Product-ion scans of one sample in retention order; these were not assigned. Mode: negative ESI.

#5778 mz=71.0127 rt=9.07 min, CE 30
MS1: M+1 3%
{"mz": [71.0128, 68.9971, 53.0022], "height": [100.0, 1.2, 3.9]}

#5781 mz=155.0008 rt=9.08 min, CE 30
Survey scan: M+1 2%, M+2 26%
{"mz": [59.0128, 58.9834], "height": [100.0, 1.2]}

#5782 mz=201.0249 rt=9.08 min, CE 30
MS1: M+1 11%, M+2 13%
{"mz": [201.0249, 159.0141, 157.0348, 59.0127], "height": [29.9, 1.3, 13.2, 100.0]}

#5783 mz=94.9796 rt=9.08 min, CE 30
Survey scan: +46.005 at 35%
{"mz": [94.9796, 76.9690, 76.9253, 67.0179], "height": [48.5, 100.0, 1.3, 2.0]}

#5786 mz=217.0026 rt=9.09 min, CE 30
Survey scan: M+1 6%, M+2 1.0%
{"mz": [217.0026, 174.9917, 173.0124, 59.0128, 58.9835], "height": [36.1, 43.1, 4.8, 100.0, 1.7]}

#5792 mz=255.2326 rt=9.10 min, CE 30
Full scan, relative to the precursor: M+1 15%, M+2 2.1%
{"mz": [255.2329, 236.9376, 194.9394, 172.9572, 154.9465, 75.0077, 61.9872], "height": [100.0, 1.9, 0.5, 4.6, 4.6, 0.8, 6.1]}

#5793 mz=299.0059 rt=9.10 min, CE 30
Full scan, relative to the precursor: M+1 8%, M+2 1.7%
{"mz": [217.0026, 201.0247, 174.9917, 59.0128], "height": [100.0, 1.2, 13.8, 22.2]}

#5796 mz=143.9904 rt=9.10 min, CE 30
{"mz": [125.9904, 74.0237, 71.0128, 61.9872], "height": [11.1, 5.6, 11.2, 100.0]}

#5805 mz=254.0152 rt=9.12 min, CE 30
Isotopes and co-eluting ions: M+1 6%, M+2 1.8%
{"mz": [142.9977, 62.0181, 61.9872, 61.9553], "height": [1.0, 1.6, 100.0, 2.1]}

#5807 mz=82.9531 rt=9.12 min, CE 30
{"mz": [82.9531, 66.9581, 55.0178], "height": [100.0, 4.0, 0.6]}

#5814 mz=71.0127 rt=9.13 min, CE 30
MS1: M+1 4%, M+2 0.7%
{"mz": [71.0128, 65.9317, 53.0022], "height": [100.0, 0.6, 2.1]}

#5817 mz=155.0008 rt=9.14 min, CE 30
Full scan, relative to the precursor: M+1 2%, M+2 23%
{"mz": [59.0127, 58.9834], "height": [100.0, 1.6]}

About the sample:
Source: Mus musculus
Instrument: Thermo Q Exactive HF-X Orbitrap
Preparation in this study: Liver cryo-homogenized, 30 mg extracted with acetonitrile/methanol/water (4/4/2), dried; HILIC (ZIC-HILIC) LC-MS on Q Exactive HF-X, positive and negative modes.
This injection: extract: acetonitrile/methanol/water 4/4/2; method: HILIC negative mode; genotype: wild type; material: Liver; treatment: fed (control)
Study: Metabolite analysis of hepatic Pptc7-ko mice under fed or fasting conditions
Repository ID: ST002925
